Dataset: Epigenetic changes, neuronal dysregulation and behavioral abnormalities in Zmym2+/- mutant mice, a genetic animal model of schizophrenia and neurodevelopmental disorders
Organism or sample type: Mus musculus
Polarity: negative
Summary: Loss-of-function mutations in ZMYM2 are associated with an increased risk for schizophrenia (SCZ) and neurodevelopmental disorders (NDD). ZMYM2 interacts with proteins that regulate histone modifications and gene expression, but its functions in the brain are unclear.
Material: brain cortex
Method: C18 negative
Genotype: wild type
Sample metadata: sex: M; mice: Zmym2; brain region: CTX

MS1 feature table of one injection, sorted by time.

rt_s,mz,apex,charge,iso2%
49,188.986,9.6e5,-,-
49,98.964,7.2e5,-,-
49,161.045,6.5e5,-,-
49,461.046,6.4e5,-,-
49,337.853,6.2e5,-,-
49,521.968,6.0e5,-,-
49,770.887,5.4e5,-,-
49,268.983,4.8e5,-,-
50,447.030,1.0e6,-,-
50,330.879,9.5e5,-,-
50,624.800,8.1e5,-,-
50,186.964,7.2e5,-,-
50,97.959,6.4e5,-,-
50,435.829,5.9e5,-,-
50,506.967,4.6e5,-,-
50,596.915,3.6e5,-,-
50,364.944,1.7e6,-,-
50,288.987,1.2e6,-,-
50,672.910,1.1e6,-,-
50,322.826,7.3e5,-,-
50,249.873,6.3e5,-,-
50,232.902,6.0e5,-,-
50,129.056,3.5e5,-,-
50,608.998,3.4e5,-,-
50,434.863,7.9e5,-,-
50,588.073,6.6e5,-,-
50,189.004,6.5e5,-,-
50,391.976,5.9e5,-,-
50,140.012,4.8e5,-,-
50,694.893,3.8e5,-,-
50,428.845,8.5e5,-,-
50,174.012,7.9e5,-,-
50,532.839,6.7e5,-,-
50,521.018,4.6e5,-,-
50,237.988,4.1e5,-,-
51,133.033,2.9e6,-,-
51,445.052,1.6e6,-,-
51,216.919,9.0e5,-,-
51,272.991,8.7e5,-,-
51,109.004,3.6e5,-,-
51,345.022,7.7e5,-,-
51,238.891,6.9e5,-,-
51,254.015,1.2e6,-,-
51,226.996,9.8e5,-,-
51,160.892,4.4e5,-,-
51,145.062,4.4e5,-,-
51,329.060,4.3e5,-,-
51,502.029,3.8e5,-,-
51,478.871,3.7e5,-,-
51,83.013,3.6e5,-,-
51,159.893,3.5e5,-,-
51,281.014,2.6e6,-,-
51,146.046,2.4e6,-,-
51,425.080,2.2e6,1,-
51,230.007,1.9e6,-,-
51,324.057,1.7e6,-,-
51,251.989,1.7e6,-,-
51,165.040,1.6e6,-,-
51,373.065,1.1e6,1,-
51,254.033,7.3e5,-,-
51,328.058,6.4e5,-,-
51,392.059,5.4e5,-,-
51,162.893,5.2e5,-,-
51,380.895,4.7e5,-,-
51,343.006,3.9e5,-,-
52,322.044,2.5e6,1,-
52,566.104,1.8e6,1,-
52,304.078,1.4e6,-,-
52,535.117,1.2e6,-,-
52,287.049,1.1e6,-,-
52,327.056,1.1e6,-,-
52,272.088,9.9e5,-,-
52,263.040,9.5e5,-,-
52,404.130,9.2e5,-,-
52,420.021,8.8e5,-,-
52,373.054,8.4e5,-,-
52,75.008,8.4e5,-,-
52,633.125,7.7e5,-,-
52,426.035,6.9e5,-,-
52,112.988,6.6e5,-,-
52,505.107,6.6e5,-,-
52,368.058,6.4e5,-,-
52,807.097,6.4e5,-,-
52,395.047,5.7e5,-,-
52,133.028,5.7e5,-,-
52,297.070,5.3e5,-,-
52,156.894,4.6e5,-,-
52,293.044,4.5e5,-,-
52,288.083,4.4e5,-,-
52,431.090,4.4e5,-,-
52,251.979,3.4e5,-,-
52,404.042,1.8e6,1,-
52,281.051,1.3e6,-,-
52,476.074,1.2e6,-,-
52,233.006,1.1e6,-,-
52,105.019,1.1e6,-,-
52,187.072,7.7e5,-,-
52,257.077,7.6e5,-,-
52,536.094,7.1e5,-,-
52,247.057,6.3e5,-,-
